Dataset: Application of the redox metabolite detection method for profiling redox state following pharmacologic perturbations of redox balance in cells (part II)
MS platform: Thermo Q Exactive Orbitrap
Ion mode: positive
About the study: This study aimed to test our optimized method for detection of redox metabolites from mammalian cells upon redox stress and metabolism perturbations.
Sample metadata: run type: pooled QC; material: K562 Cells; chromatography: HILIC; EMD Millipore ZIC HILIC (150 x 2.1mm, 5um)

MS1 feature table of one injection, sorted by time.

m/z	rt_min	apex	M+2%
96.068	1.67	5.8e5	-
96.066	1.67	5.3e5	-
94.505	1.67	4.5e5	-
94.507	1.67	4.4e5	-
86.950	1.67	4.0e5	-
741.524	1.67	4.0e5	-
778.537	1.70	1.0e6	-
84.732	1.70	9.2e5	-
84.396	1.70	9.0e5	-
820.619	1.70	8.8e5	-
690.505	1.70	8.5e5	-
692.519	1.70	8.2e5	-
761.513	1.70	8.0e5	-
764.556	1.70	7.5e5	-
84.395	1.70	7.0e5	-
489.355	1.70	5.8e5	-
89.840	1.70	5.7e5	-
89.842	1.70	5.7e5	-
86.951	1.70	4.8e5	-
87.174	1.70	4.4e5	-
78.615	1.70	4.1e5	-
78.614	1.70	3.9e5	-
92.733	1.70	3.6e5	-
862.629	1.74	1.1e6	-
740.520	1.74	9.5e5	-
650.437	1.74	9.3e5	-
78.503	1.74	9.0e5	-
840.642	1.74	8.6e5	-
84.730	1.74	8.5e5	-
125.000	1.74	7.7e5	-
797.621	1.74	7.4e5	-
78.502	1.74	7.1e5	-
664.525	1.74	6.2e5	-
87.623	1.74	6.1e5	-
775.636	1.74	6.0e5	-
87.621	1.74	4.3e5	-
729.589	1.77	9.1e5	-
842.658	1.77	8.8e5	-
415.210	1.77	5.8e5	-
78.173	1.77	5.3e5	-
603.533	1.77	5.3e5	-
488.300	1.77	4.9e5	-
82.953	1.77	4.1e5	-
190.145	1.77	4.0e5	-
474.008	1.81	1.1e6	-
785.648	1.81	9.6e5	-
332.206	1.81	9.5e5	-
78.174	1.81	7.5e5	-
460.268	1.81	6.4e5	-
459.992	1.81	6.3e5	-
502.039	1.81	5.3e5	-
466.328	1.81	4.7e5	-
356.351	1.81	4.5e5	-
409.179	1.81	4.5e5	-
342.299	1.81	4.5e5	-
326.304	1.81	3.1e5	-
585.269	1.85	9.1e5	-
480.307	1.85	8.6e5	-
345.274	1.85	7.8e5	-
456.052	1.85	6.6e5	-
316.320	1.85	6.3e5	-
550.386	1.85	5.9e5	-
432.237	1.85	5.3e5	-
330.336	1.85	5.2e5	-
568.337	1.85	4.8e5	-
356.242	1.85	4.7e5	-
420.331	1.85	4.6e5	-
382.294	1.85	3.0e5	-
438.297	1.88	9.4e5	-
209.153	1.88	7.2e5	-
508.375	1.88	6.7e5	-
284.196	1.88	6.5e5	-
510.354	1.88	4.7e5	-
674.509	1.88	3.3e5	-
308.206	1.90	5.4e4	-
191.164	1.92	6.9e5	-
643.223	1.92	6.7e5	-
454.291	1.92	6.7e5	-
163.075	1.92	6.6e5	-
544.338	1.92	5.9e5	-
468.307	1.95	7.4e5	-
113.107	1.95	7.0e5	-
480.343	1.95	6.0e5	-
144.138	1.95	5.5e5	-
500.303	1.95	3.4e5	-
482.359	1.99	1.0e6	-
371.326	1.99	7.5e5	-
520.332	1.99	6.8e5	-
251.185	1.99	6.1e5	-
300.289	1.99	5.8e5	-
438.168	1.99	5.7e5	-
464.282	1.99	4.6e5	-
477.308	1.99	1.9e5	-
142.032	2.02	1.1e6	-
836.613	2.02	1.0e6	-
494.140	2.02	1.0e6	-
669.202	2.02	1.0e6	-
115.040	2.02	8.9e5	-
91.052	2.02	7.8e5	-
197.117	2.02	7.5e5	-
393.158	2.02	5.8e5	-
274.273	2.02	5.6e5	-
95.040	2.02	5.2e5	-
83.775	2.02	4.8e5	-
722.508	2.02	4.4e5	-
422.173	2.02	4.1e5	-
564.357	2.02	3.8e5	-
815.689	2.02	3.6e5	-
220.133	2.02	3.5e5	-
114.066	2.02	2.5e5	-
476.305	2.06	7.9e5	-
414.299	2.06	4.6e5	-
240.231	2.06	4.2e5	-
686.228	2.06	3.6e5	-
160.096	2.06	3.3e5	-
347.035	2.06	3.3e5	-
380.358	2.06	3.2e5	-
797.620	2.06	2.1e5	-
302.304	2.06	2.0e5	-
308.169	2.08	2.4e5	-
226.179	2.09	1.0e6	-
244.190	2.09	1.0e6	-
432.309	2.09	6.7e5	-
450.320	2.09	4.9e5	-
289.247	2.09	4.3e5	-
437.344	2.09	2.8e5	-
122.096	2.09	2.8e5	-
353.047	2.09	2.7e5	-
818.602	2.09	2.7e5	-
279.101	2.09	2.4e5	-
273.253	2.09	1.8e5	-
125.000	2.09	1.5e5	-
382.214	2.13	6.4e5	-
459.067	2.13	3.7e5	-
843.661	2.13	2.7e5	-
315.263	2.16	6.9e5	-
327.200	2.16	6.2e5	-
237.195	2.16	5.5e5	-
167.154	2.16	5.1e5	-
865.618	2.16	4.4e5	-
138.102	2.16	4.2e5	-
464.372	2.16	3.6e5	-
838.590	2.16	2.0e5	-
776.607	2.16	1.5e5	-
516.007	2.20	3.9e5	-
219.112	2.20	3.9e5	-
184.180	2.20	2.5e5	-
791.622	2.20	1.9e5	-
860.612	2.20	1.2e5	-
222.031	2.24	8.2e5	-
125.090	2.24	4.7e5	-
374.170	2.24	3.6e5	-
202.086	2.24	3.5e5	-
396.157	2.24	2.6e5	-
380.255	2.24	1.9e5	-
142.122	2.24	1.6e5	-
822.631	2.24	1.4e5	-
284.196	2.27	1.0e6	-
287.232	2.27	5.5e5	-
601.267	2.27	5.5e5	-
196.096	2.27	5.4e5	-
550.161	2.27	5.2e5	-
488.093	2.27	4.7e5	-
144.982	2.27	3.1e5	-
262.128	2.27	3.0e5	-
238.107	2.27	2.1e5	-
419.228	2.27	1.6e5	-
728.518	2.27	1.6e5	-
532.383	2.27	1.5e5	-
191.164	2.27	1.5e5	-
308.205	2.27	9.9e4	-
184.060	2.31	1.0e6	-
114.091	2.31	6.6e5	-
454.109	2.31	6.4e5	-
272.112	2.31	4.1e5	-
214.090	2.31	2.6e5	-
194.084	2.31	2.0e5	-
190.107	2.31	1.8e5	-
227.175	2.31	1.8e5	-
136.021	2.31	1.4e5	-
824.552	2.31	1.3e5	-
610.182	2.31	1.2e5	-
74.060	2.31	1.2e5	-
786.672	2.31	9.9e4	-
158.096	2.31	9.3e4	-
190.145	2.31	9.1e4	-
177.112	2.34	2.6e5	-
204.123	2.34	2.1e5	-
158.117	2.34	1.8e5	-
133.086	2.34	1.5e5	-
274.200	2.34	1.3e5	-
195.113	2.34	1.1e5	-
212.149	2.38	5.4e5	-
760.638	2.38	3.0e5	-
725.556	2.38	2.1e5	-
144.048	2.38	2.1e5	-
296.134	2.38	1.9e5	-
308.069	2.38	1.9e5	-
87.623	2.38	1.8e5	-
537.165	2.38	1.3e5	-
